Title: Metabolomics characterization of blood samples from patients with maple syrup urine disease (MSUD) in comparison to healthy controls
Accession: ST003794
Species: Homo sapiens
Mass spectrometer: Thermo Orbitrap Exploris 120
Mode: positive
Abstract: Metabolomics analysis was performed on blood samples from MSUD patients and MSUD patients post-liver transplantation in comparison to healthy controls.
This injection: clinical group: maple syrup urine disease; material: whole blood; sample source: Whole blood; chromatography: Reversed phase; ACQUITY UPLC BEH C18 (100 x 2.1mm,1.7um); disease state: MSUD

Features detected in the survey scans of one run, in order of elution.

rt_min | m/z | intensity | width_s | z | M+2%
0.55 | 126.0551 | 1.5e5 | 10 | - | -
0.55 | 167.0485 | 1.4e5 | 4 | - | -
0.55 | 284.0800 | 1.3e5 | 5 | - | -
0.55 | 365.1054 | 7.0e5 | 3 | 1 | -
0.55 | 489.1147 | 6.1e5 | 3 | 1 | -
0.55 | 117.0548 | 3.4e5 | 5 | - | -
0.55 | 403.1558 | 2.4e5 | 2 | - | -
0.55 | 341.0843 | 1.4e5 | 4 | - | -
0.55 | 245.0768 | 1.2e5 | 3 | - | -
0.56 | 187.0002 | 3.5e5 | 4 | - | -
0.56 | 441.1005 | 3.3e5 | 2 | - | -
0.56 | 493.0628 | 3.0e5 | 2 | - | -
0.56 | 170.0326 | 3.0e5 | 2 | - | -
0.56 | 423.0900 | 2.2e5 | 2 | - | -
0.56 | 306.0932 | 2.0e5 | 2 | - | -
0.56 | 333.0582 | 1.9e5 | 7 | - | -
0.56 | 688.1260 | 1.8e5 | 3 | - | -
0.56 | 526.0729 | 1.7e5 | 2 | - | -
0.56 | 273.0486 | 1.6e5 | 2 | - | -
0.56 | 366.1394 | 1.5e5 | 5 | - | -
0.56 | 342.1395 | 1.5e5 | 3 | - | -
0.56 | 406.0417 | 1.4e5 | 2 | - | -
0.56 | 263.1463 | 1.1e6 | 3 | 1 | -
0.56 | 133.0739 | 1.0e6 | 4 | - | -
0.56 | 104.0709 | 9.6e5 | 4 | - | -
0.56 | 204.0866 | 9.0e5 | 3 | - | -
0.56 | 323.1450 | 7.3e5 | 3 | 1 | -
0.56 | 310.1133 | 5.4e5 | 3 | - | -
0.56 | 134.0810 | 5.1e5 | 3 | - | -
0.56 | 317.0558 | 4.0e5 | 7 | 1 | -
0.56 | 245.1356 | 4.0e5 | 2 | - | -
0.56 | 262.1033 | 2.6e5 | 4 | - | -
0.56 | 115.0392 | 1.8e5 | 5 | - | -
0.56 | 154.0587 | 1.3e5 | 2 | - | -
0.56 | 113.0000 | 1.2e5 | 4 | - | -
0.56 | 479.0470 | 1.1e5 | 2 | - | -
0.57 | 160.0603 | 1.4e6 | 1 | - | -
0.57 | 406.1568 | 3.6e5 | 2 | - | -
0.57 | 383.9654 | 2.7e5 | 10 | - | -
0.57 | 319.1251 | 1.7e5 | 3 | - | -
0.57 | 608.1486 | 1.2e5 | 1 | - | -
0.57 | 477.0793 | 4.4e5 | 2 | - | -
0.57 | 405.0093 | 2.4e5 | 14 | - | -
0.57 | 69.0698 | 1.7e5 | 3 | - | -
0.57 | 229.1296 | 1.6e5 | 4 | - | -
0.57 | 235.0889 | 1.4e5 | 3 | - | -
0.57 | 516.0077 | 1.3e5 | 4 | - | -
0.57 | 691.0119 | 1.3e5 | 4 | - | -
0.57 | 348.0138 | 1.2e5 | 14 | - | -
0.57 | 205.0819 | 5.0e5 | 2 | - | -
0.57 | 351.0129 | 4.8e5 | 6 | - | -
0.57 | 186.0761 | 4.0e5 | 2 | - | -
0.57 | 138.0550 | 3.7e5 | 4 | - | -
0.57 | 162.0761 | 2.6e5 | 3 | - | -
0.57 | 99.0443 | 2.6e5 | 7 | - | -
0.57 | 769.1699 | 2.2e5 | 2 | - | -
0.57 | 143.0339 | 1.6e5 | 5 | - | -
0.57 | 179.6287 | 1.5e5 | 2 | - | -
0.57 | 220.0815 | 1.4e5 | 5 | - | -
0.57 | 632.1719 | 1.2e5 | 5 | - | -
0.57 | 371.1012 | 1.2e5 | 9 | - | -
0.57 | 113.0235 | 1.1e5 | 4 | - | -
0.57 | 645.1273 | 1.1e5 | 5 | - | -
0.58 | 73.2748 | 9.7e5 | 2 | - | -
0.58 | 381.9861 | 8.2e5 | 13 | - | -
0.58 | 87.0442 | 2.4e5 | 3 | - | -
0.58 | 147.0223 | 2.1e5 | 4 | - | -
0.58 | 676.0565 | 1.7e5 | 3 | - | -
0.58 | 234.0608 | 1.7e5 | 7 | - | -
0.58 | 716.2588 | 1.2e5 | 2 | - | -
0.58 | 167.0554 | 1.1e5 | 3 | - | -
0.58 | 615.2360 | 1.1e5 | 2 | - | -
0.58 | 175.1076 | 1.1e5 | 4 | - | -
0.58 | 629.1533 | 1.1e5 | 2 | - | -
0.58 | 230.1135 | 1.1e6 | 3 | 1 | -
0.58 | 188.1030 | 1.1e6 | 4 | 1 | -
0.58 | 204.0866 | 8.6e5 | 3 | 1 | -
0.58 | 264.1188 | 5.5e5 | 3 | - | -
0.58 | 443.9862 | 5.2e5 | 6 | - | -
0.58 | 522.2036 | 4.6e5 | 6 | - | -
0.58 | 157.0608 | 3.4e5 | 4 | - | -
0.58 | 383.9830 | 3.0e5 | 14 | - | -
0.58 | 585.1890 | 3.0e5 | 4 | - | -
0.58 | 461.0728 | 2.8e5 | 2 | - | -
0.58 | 674.0772 | 2.8e5 | 5 | - | -
0.58 | 458.1870 | 2.0e5 | 2 | - | -
0.58 | 114.0552 | 1.6e5 | 7 | - | -
0.58 | 73.5255 | 1.4e5 | 2 | - | -
0.58 | 870.3082 | 1.4e5 | 4 | - | -
0.58 | 225.0605 | 1.4e5 | 13 | - | -
0.58 | 282.2788 | 1.4e5 | 12 | - | -
0.58 | 546.2031 | 1.4e5 | 4 | - | -
0.58 | 257.0744 | 1.3e5 | 7 | - | -
0.58 | 736.0778 | 1.3e5 | 6 | - | -
0.59 | 219.0976 | 5.7e5 | 3 | - | -
0.59 | 129.0548 | 4.9e5 | 3 | - | -
0.59 | 930.1915 | 4.9e5 | 4 | 1 | -
0.59 | 191.1027 | 3.6e5 | 5 | - | -
0.59 | 263.0525 | 3.4e5 | 7 | - | -
0.59 | 69.0334 | 2.9e5 | 4 | - | -
